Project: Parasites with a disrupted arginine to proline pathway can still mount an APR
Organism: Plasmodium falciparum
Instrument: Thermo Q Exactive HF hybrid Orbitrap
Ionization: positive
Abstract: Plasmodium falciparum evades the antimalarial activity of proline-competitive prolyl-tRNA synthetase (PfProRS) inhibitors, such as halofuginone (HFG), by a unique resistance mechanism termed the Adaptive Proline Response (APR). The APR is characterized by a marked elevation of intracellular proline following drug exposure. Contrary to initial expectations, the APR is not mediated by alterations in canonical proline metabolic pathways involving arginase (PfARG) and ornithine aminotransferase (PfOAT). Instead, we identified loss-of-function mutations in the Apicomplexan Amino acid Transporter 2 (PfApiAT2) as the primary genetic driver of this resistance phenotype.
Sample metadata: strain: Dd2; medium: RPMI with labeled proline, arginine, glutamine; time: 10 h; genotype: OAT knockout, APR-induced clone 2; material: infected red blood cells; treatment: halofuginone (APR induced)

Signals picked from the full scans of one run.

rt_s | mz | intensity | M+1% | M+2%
355 | 214.090 | 2.2e7 | - | -
357 | 288.289 | 3.4e7 | 19 | 1
358 | 186.222 | 4.5e6 | - | -
359 | 130.159 | 5.0e6 | - | -
360 | 130.159 | 1.3e7 | - | -
360 | 214.090 | 2.4e7 | - | -
361 | 130.159 | 3.9e7 | - | -
361 | 198.185 | 4.6e6 | - | -
361 | 187.225 | 7.4e6 | 6 | -
362 | 186.222 | 5.5e7 | - | -
362 | 130.159 | 5.2e7 | 9 | -
363 | 316.320 | 5.4e6 | 20 | 2
364 | 187.225 | 6.0e6 | - | -
364 | 187.225 | 4.5e6 | - | -
365 | 130.159 | 3.4e7 | - | -
366 | 130.159 | 2.4e7 | - | -
366 | 112.051 | 4.0e6 | - | -
367 | 186.222 | 2.5e7 | 12 | -
367 | 288.289 | 2.1e7 | 18 | 1
367 | 530.288 | 6.5e6 | 27 | 5
372 | 186.222 | 2.0e7 | - | -
372 | 112.051 | 5.9e6 | 5 | -
373 | 112.051 | 6.2e6 | 5 | -
374 | 130.159 | 8.2e6 | - | -
376 | 186.222 | 1.9e7 | 12 | -
377 | 186.222 | 1.8e7 | - | -
382 | 186.222 | 1.6e7 | - | -
383 | 214.090 | 2.0e7 | - | -
384 | 186.222 | 1.5e7 | 14 | -
385 | 198.185 | 4.3e6 | - | -
386 | 186.222 | 1.4e7 | - | -
390 | 186.222 | 1.3e7 | 13 | -
393 | 186.222 | 1.3e7 | - | -
394 | 198.185 | 4.4e6 | - | -
394 | 214.090 | 2.2e7 | - | -
395 | 186.222 | 1.4e7 | - | -
395 | 124.087 | 3.9e6 | - | -
396 | 124.087 | 4.5e6 | 0 | -
396 | 186.222 | 1.3e7 | - | -
398 | 124.087 | 4.4e6 | - | -
399 | 214.089 | 1.8e7 | - | -
401 | 214.090 | 1.5e7 | - | -
401 | 186.222 | 9.0e6 | - | -
402 | 186.222 | 7.9e6 | 13 | -
403 | 782.568 | 2.8e7 | 48 | -
403 | 780.552 | 8.4e6 | 47 | -
404 | 788.613 | 8.8e7 | 44 | 11
404 | 786.599 | 6.7e7 | 46 | -
405 | 784.584 | 2.9e7 | 48 | -
406 | 774.599 | 1.4e7 | 48 | 11
406 | 772.583 | 4.2e6 | 53 | -
406 | 214.090 | 1.1e7 | - | -
406 | 763.593 | 3.9e6 | 11 | -
407 | 760.583 | 2.3e8 | 46 | 12
407 | 84.508 | 6.7e6 | - | -
407 | 84.509 | 4.3e6 | - | -
408 | 84.508 | 6.6e6 | - | -
408 | 758.568 | 6.7e7 | 45 | -
408 | 756.552 | 1.3e7 | 46 | -
409 | 746.569 | 1.8e7 | 46 | -
409 | 763.601 | 5.4e6 | 29 | -
409 | 214.090 | 1.7e7 | - | -
409 | 186.222 | 4.5e6 | - | -
410 | 732.553 | 5.2e7 | 44 | -
410 | 748.584 | 4.8e6 | 48 | 11
410 | 734.568 | 7.8e7 | 44 | 11
410 | 730.538 | 7.0e6 | 43 | -
411 | 720.553 | 7.9e6 | 41 | 11
412 | 186.222 | 6.2e6 | - | -
412 | 214.090 | 1.7e7 | - | -
412 | 706.537 | 1.7e7 | 42 | 10
412 | 704.521 | 6.3e6 | 40 | -
414 | 174.136 | 4.8e6 | 9 | -
416 | 186.222 | 6.9e6 | - | -
417 | 174.136 | 4.6e7 | 10 | -
417 | 128.131 | 8.4e6 | 8 | -
417 | 138.128 | 5.5e6 | 10 | -
417 | 173.130 | 4.4e6 | 8 | 3
417 | 128.131 | 7.8e6 | 9 | -
417 | 214.090 | 1.9e7 | - | -
417 | 138.128 | 6.7e6 | 10 | 1
420 | 186.222 | 6.8e6 | - | -
422 | 186.222 | 7.0e6 | - | -
424 | 622.443 | 5.5e6 | 36 | 7
426 | 214.090 | 1.9e7 | - | -
430 | 186.222 | 6.5e6 | 14 | -
431 | 214.090 | 1.7e7 | - | -
432 | 186.222 | 6.6e6 | 13 | -
433 | 74.096 | 5.0e6 | - | -
433 | 74.096 | 4.7e6 | 5 | -
434 | 214.089 | 1.7e7 | - | -
435 | 74.096 | 5.5e6 | - | -
435 | 214.089 | 1.8e7 | - | -
436 | 650.438 | 8.2e6 | 38 | 8
437 | 74.096 | 4.9e6 | 5 | -
437 | 214.089 | 1.7e7 | - | -
438 | 74.096 | 4.4e6 | - | -
441 | 214.090 | 1.6e7 | - | -
442 | 703.573 | 2.3e7 | 45 | 10
443 | 725.556 | 4.7e6 | 42 | 9
444 | 74.096 | 3.9e6 | 5 | -
444 | 226.951 | 1.8e7 | 3 | -
444 | 186.222 | 6.5e6 | - | -
444 | 90.977 | 5.1e6 | - | -
444 | 158.964 | 4.9e6 | - | -
444 | 90.977 | 1.3e7 | - | -
445 | 226.951 | 1.3e8 | - | -
445 | 214.090 | 1.6e7 | - | -
445 | 90.977 | 6.1e7 | - | -
446 | 90.977 | 7.1e7 | - | -
447 | 227.955 | 1.2e7 | - | -
447 | 228.955 | 4.3e6 | - | -
447 | 90.977 | 1.2e8 | 0 | -
448 | 90.977 | 1.1e8 | 1 | -
448 | 226.951 | 4.1e8 | 3 | 1
448 | 158.964 | 9.1e7 | 2 | 1
448 | 430.913 | 8.0e7 | 7 | 2
448 | 362.926 | 7.3e7 | 6 | -
448 | 294.938 | 2.9e7 | - | -
448 | 498.901 | 4.4e7 | 8 | 3
448 | 566.888 | 3.0e7 | 10 | 3
448 | 634.875 | 2.3e7 | 10 | 5
448 | 702.862 | 2.0e7 | 11 | 4
448 | 770.849 | 1.4e7 | 13 | 4
448 | 214.090 | 6.5e6 | - | -
449 | 736.856 | 4.7e6 | 10 | -
449 | 90.977 | 1.2e8 | - | -
450 | 90.977 | 1.1e8 | - | -
450 | 226.951 | 3.4e8 | - | -
450 | 228.955 | 4.4e6 | 4 | -
451 | 158.964 | 7.1e7 | - | -
451 | 294.938 | 2.2e7 | - | -
451 | 90.977 | 9.9e7 | - | -
452 | 186.222 | 4.0e6 | - | -
454 | 227.955 | 5.6e6 | - | -
454 | 90.977 | 5.3e7 | - | -
455 | 90.977 | 4.4e7 | - | -
455 | 90.977 | 3.8e7 | - | -
457 | 158.964 | 2.2e7 | - | -
457 | 126.137 | 8.9e6 | - | -
458 | 90.977 | 2.9e7 | - | -
458 | 170.100 | 5.8e6 | 6 | 1
458 | 90.977 | 2.9e7 | - | -
459 | 126.137 | 8.0e6 | 7 | -
459 | 294.938 | 4.7e6 | - | -
460 | 142.948 | 7.2e6 | - | -
460 | 186.222 | 7.5e6 | 14 | -
460 | 90.977 | 2.2e7 | - | -
460 | 254.899 | 3.8e6 | - | -
461 | 164.930 | 2.1e7 | - | -
461 | 74.096 | 5.7e6 | - | -
461 | 322.886 | 4.2e6 | - | -
461 | 214.090 | 1.9e7 | - | -
461 | 232.917 | 8.7e6 | - | -
462 | 142.948 | 2.6e7 | 0 | -
462 | 300.904 | 4.9e6 | 3 | 2
462 | 254.899 | 4.8e6 | - | -
462 | 158.964 | 1.2e7 | - | -
462 | 186.222 | 8.3e6 | - | -
463 | 142.948 | 2.6e7 | - | -
463 | 262.907 | 5.7e6 | - | -
463 | 284.888 | 4.4e6 | - | -
464 | 74.096 | 5.4e6 | 5 | -
464 | 142.948 | 2.4e7 | - | -
464 | 164.930 | 2.4e7 | - | -
464 | 262.907 | 5.4e6 | - | -
464 | 108.084 | 5.0e6 | - | -
466 | 108.084 | 5.7e6 | - | -
466 | 164.930 | 1.9e7 | - | -
466 | 142.948 | 1.9e7 | - | -
467 | 90.977 | 9.9e6 | - | -
467 | 142.948 | 1.3e7 | - | -
469 | 242.925 | 9.2e6 | 3 | 7
469 | 180.904 | 6.9e6 | - | -
469 | 186.222 | 8.4e6 | - | -
469 | 153.077 | 5.1e6 | - | -
469 | 90.977 | 4.8e6 | - | -
470 | 122.925 | 1.3e7 | 1 | 16
470 | 122.925 | 1.4e7 | 1 | 15
470 | 258.899 | 6.6e6 | - | -
470 | 196.878 | 4.6e6 | - | -
471 | 242.925 | 7.1e6 | - | -
471 | 180.904 | 5.1e6 | - | -
472 | 186.222 | 8.1e6 | - | -
472 | 104.107 | 3.9e6 | - | -
473 | 242.925 | 5.7e6 | - | -
473 | 510.355 | 4.6e6 | 28 | 4
473 | 180.904 | 4.3e6 | - | -
475 | 186.222 | 8.7e6 | - | -
475 | 74.096 | 5.1e6 | - | -
475 | 226.951 | 4.0e6 | - | -
476 | 74.096 | 5.0e6 | - | -
478 | 74.096 | 5.0e6 | - | -
479 | 214.090 | 2.3e7 | - | -
481 | 74.096 | 4.9e6 | - | -
481 | 186.222 | 9.4e6 | 13 | -
482 | 74.096 | 5.0e6 | - | -
483 | 239.106 | 6.6e6 | - | -
483 | 74.096 | 4.7e6 | - | -
484 | 315.017 | 7.0e6 | 9 | 14
484 | 74.096 | 4.6e6 | - | -
484 | 198.185 | 3.8e6 | - | -
484 | 299.043 | 1.3e7 | 9 | 7
484 | 186.222 | 8.9e6 | 0 | -
484 | 214.090 | 1.8e7 | - | -
485 | 241.101 | 1.6e7 | - | -
487 | 239.106 | 6.2e8 | 9 | 5
487 | 261.088 | 2.0e8 | 9 | 5
487 | 277.061 | 1.0e8 | 9 | 6
487 | 283.069 | 1.9e7 | - | -
487 | 515.161 | 1.1e7 | 17 | 12
487 | 240.104 | 4.2e6 | - | -
487 | 499.187 | 4.8e7 | 16 | 7
487 | 477.204 | 4.0e7 | 17 | 9
487 | 521.169 | 8.2e6 | 17 | 9
487 | 737.285 | 7.6e6 | 27 | 11
487 | 240.106 | 3.9e6 | - | -
490 | 74.096 | 4.5e6 | - | -
490 | 214.090 | 2.8e7 | 0 | -
491 | 315.017 | 4.2e6 | 9 | 12
493 | 74.096 | 4.7e6 | - | -
493 | 186.222 | 9.9e6 | - | -
494 | 124.087 | 5.6e6 | - | -
494 | 74.096 | 4.2e6 | - | -
495 | 247.166 | 5.6e7 | - | -
495 | 124.087 | 8.3e6 | - | -
496 | 74.096 | 4.4e6 | - | -
497 | 116.071 | 6.5e6 | 9 | -
497 | 116.071 | 8.1e6 | 7 | -
498 | 74.096 | 4.4e6 | - | -
498 | 116.071 | 1.2e7 | 6 | 1
499 | 239.106 | 2.1e7 | - | -
499 | 186.222 | 1.0e7 | - | -
499 | 124.087 | 1.1e7 | - | -
499 | 248.169 | 1.1e7 | - | -
500 | 74.096 | 4.3e6 | - | -
501 | 239.106 | 1.9e7 | - | -
501 | 124.087 | 1.3e7 | 6 | -
501 | 247.166 | 8.8e7 | - | -
501 | 186.222 | 1.1e7 | - | -
502 | 74.096 | 3.9e6 | - | -
503 | 124.087 | 9.5e6 | 0 | -
503 | 74.096 | 4.5e6 | - | -
504 | 74.096 | 4.4e6 | - | -
505 | 198.185 | 4.2e6 | - | -
505 | 104.107 | 1.3e7 | - | -
505 | 74.096 | 4.3e6 | - | -
507 | 104.107 | 8.8e7 | 4 | -
507 | 104.107 | 1.1e8 | - | -
508 | 104.107 | 1.4e8 | 0 | -
508 | 105.110 | 7.8e6 | 3 | -
510 | 104.107 | 1.2e8 | - | -
510 | 132.077 | 6.7e6 | - | -
511 | 74.096 | 4.2e6 | - | -
511 | 104.107 | 5.6e7 | - | -
511 | 132.077 | 6.9e6 | 5 | 1
512 | 132.077 | 6.1e6 | 6 | -
513 | 132.077 | 4.1e6 | - | -
514 | 104.107 | 1.1e7 | - | -
514 | 74.096 | 4.2e6 | - | -
515 | 198.185 | 4.3e6 | - | -
517 | 186.222 | 1.0e7 | - | -
517 | 74.096 | 4.1e6 | - | -
520 | 186.222 | 1.0e7 | - | -
520 | 104.107 | 4.7e6 | - | -
520 | 74.096 | 4.0e6 | - | -
521 | 186.222 | 1.0e7 | - | -
521 | 74.096 | 3.9e6 | - | -
524 | 74.096 | 3.9e6 | - | -
528 | 186.222 | 1.0e7 | - | -
528 | 151.035 | 4.6e6 | 6 | 14
529 | 74.096 | 3.9e6 | - | -
530 | 186.222 | 9.9e6 | - | -
530 | 151.035 | 4.4e6 | - | -
531 | 204.123 | 8.7e6 | 0 | 1
533 | 151.035 | 4.0e6 | - | -
533 | 74.096 | 3.8e6 | - | -
533 | 186.222 | 1.0e7 | - | -
534 | 74.096 | 3.9e6 | - | -
535 | 198.185 | 4.2e6 | - | -
535 | 186.222 | 1.0e7 | - | -
537 | 125.986 | 6.6e6 | - | -
537 | 125.986 | 8.2e6 | 3 | -
538 | 186.222 | 1.0e7 | - | -
539 | 198.185 | 4.1e6 | - | -
539 | 125.986 | 8.9e6 | - | -
539 | 162.112 | 4.5e6 | - | -
539 | 167.013 | 4.0e6 | - | -
540 | 186.222 | 1.0e7 | - | -
540 | 118.086 | 7.9e6 | - | -
541 | 125.986 | 9.2e6 | - | -
542 | 118.086 | 1.1e7 | - | -
542 | 162.112 | 9.4e6 | 8 | 1
544 | 118.086 | 1.4e7 | - | -
544 | 125.986 | 9.1e6 | - | -
544 | 118.086 | 1.5e7 | - | -
544 | 125.986 | 9.8e6 | - | -
545 | 125.986 | 9.8e6 | - | -
545 | 131.118 | 8.2e6 | - | -
546 | 214.090 | 2.6e7 | - | -
546 | 198.185 | 4.3e6 | 14 | -
547 | 131.118 | 1.1e7 | 6 | -
548 | 186.222 | 1.1e7 | 13 | -
548 | 131.118 | 1.1e7 | - | -
549 | 167.013 | 4.9e6 | - | -
549 | 118.086 | 2.8e7 | 5 | -
549 | 125.986 | 1.1e7 | - | -
551 | 118.086 | 2.0e7 | 0 | -
551 | 125.986 | 8.2e6 | - | -
552 | 118.086 | 1.6e7 | 0 | -
553 | 125.986 | 8.5e6 | - | -
553 | 125.986 | 8.3e6 | - | -
555 | 198.185 | 4.3e6 | - | -
556 | 125.986 | 7.4e6 | - | -
557 | 118.086 | 4.6e6 | - | -
559 | 125.986 | 6.5e6 | - | -
559 | 186.222 | 1.0e7 | - | -
560 | 177.119 | 3.7e7 | 7 | -
560 | 198.185 | 4.1e6 | 1 | -
561 | 186.222 | 1.1e7 | 14 | -
562 | 178.123 | 4.2e6 | - | -
563 | 198.185 | 4.4e6 | - | -
563 | 177.119 | 7.9e7 | 6 | -
563 | 175.119 | 1.3e7 | 18 | 5
565 | 186.222 | 1.1e7 | - | -
566 | 125.986 | 5.5e6 | - | -
566 | 186.222 | 1.1e7 | - | -
566 | 198.185 | 4.5e6 | - | -
566 | 118.071 | 4.6e6 | - | -
567 | 133.097 | 6.3e6 | 6 | -
567 | 116.071 | 6.3e6 | - | -
567 | 118.071 | 1.3e7 | - | -
567 | 117.087 | 7.6e6 | 1 | -
567 | 125.986 | 4.2e6 | - | -
568 | 135.098 | 3.6e7 | 0 | -
568 | 118.071 | 2.7e7 | 4 | -
569 | 116.071 | 1.6e7 | - | -
569 | 135.098 | 4.4e7 | 5 | -
569 | 118.071 | 3.1e7 | - | -
569 | 117.087 | 1.0e7 | 4 | -
569 | 115.087 | 5.1e6 | 9 | 1
569 | 116.071 | 1.5e7 | - | -
570 | 133.097 | 2.0e7 | 10 | 2
570 | 115.087 | 4.8e6 | - | -
570 | 135.098 | 4.3e7 | - | -
570 | 117.087 | 1.0e7 | 4 | -
570 | 125.986 | 4.1e6 | - | -
570 | 157.080 | 3.9e6 | 4 | -
571 | 117.087 | 8.5e6 | 5 | -
571 | 72.081 | 4.4e6 | - | -
571 | 118.071 | 3.0e7 | - | -
571 | 186.222 | 1.1e7 | - | -
571 | 72.081 | 8.6e6 | 6 | -
572 | 135.098 | 2.6e7 | - | -
572 | 125.986 | 4.1e6 | - | -
572 | 89.107 | 5.8e6 | - | -
572 | 147.113 | 7.2e6 | - | -
573 | 72.081 | 1.6e7 | - | -
573 | 118.071 | 1.5e7 | - | -
573 | 133.097 | 1.5e7 | - | -
573 | 130.086 | 5.7e6 | - | -
574 | 135.098 | 2.1e7 | 5 | -
574 | 117.087 | 5.1e6 | - | -
574 | 72.081 | 2.0e7 | 4 | -
574 | 147.113 | 8.5e7 | - | -
574 | 169.095 | 9.8e6 | - | -
575 | 135.098 | 2.3e7 | 0 | -
575 | 130.086 | 4.1e7 | 0 | -
575 | 72.081 | 2.2e7 | 5 | 1
575 | 177.119 | 1.7e7 | - | -
575 | 89.107 | 9.2e6 | 6 | -
576 | 147.113 | 1.4e8 | 7 | -
576 | 130.086 | 4.1e7 | 7 | -
577 | 72.081 | 1.7e7 | - | -
577 | 169.095 | 1.6e7 | 7 | -
577 | 84.081 | 8.3e6 | 6 | -
577 | 147.113 | 1.3e8 | 7 | -
577 | 116.071 | 4.6e6 | - | -
577 | 118.071 | 9.0e6 | - | -
578 | 89.107 | 6.4e6 | - | -
578 | 177.119 | 1.3e7 | - | -
578 | 148.116 | 6.7e6 | 3 | -
578 | 130.086 | 3.2e7 | 4 | 1
578 | 186.222 | 1.0e7 | 12 | -
579 | 89.107 | 5.9e6 | - | -
579 | 72.081 | 1.3e7 | - | -
579 | 118.071 | 7.2e6 | - | -
579 | 84.081 | 6.1e6 | - | -
580 | 72.081 | 1.1e7 | 6 | -
581 | 72.081 | 1.1e7 | 0 | -
581 | 89.107 | 4.2e6 | - | -
582 | 72.081 | 7.9e6 | - | -
583 | 72.081 | 7.3e6 | - | -
584 | 72.081 | 6.7e6 | - | -
585 | 72.081 | 6.0e6 | 4 | -
586 | 72.081 | 5.4e6 | 4 | -
588 | 72.081 | 4.6e6 | - | -
591 | 122.072 | 5.6e6 | 8 | -
591 | 265.111 | 3.1e7 | 13 | 4
597 | 203.150 | 5.5e6 | 0 | 5
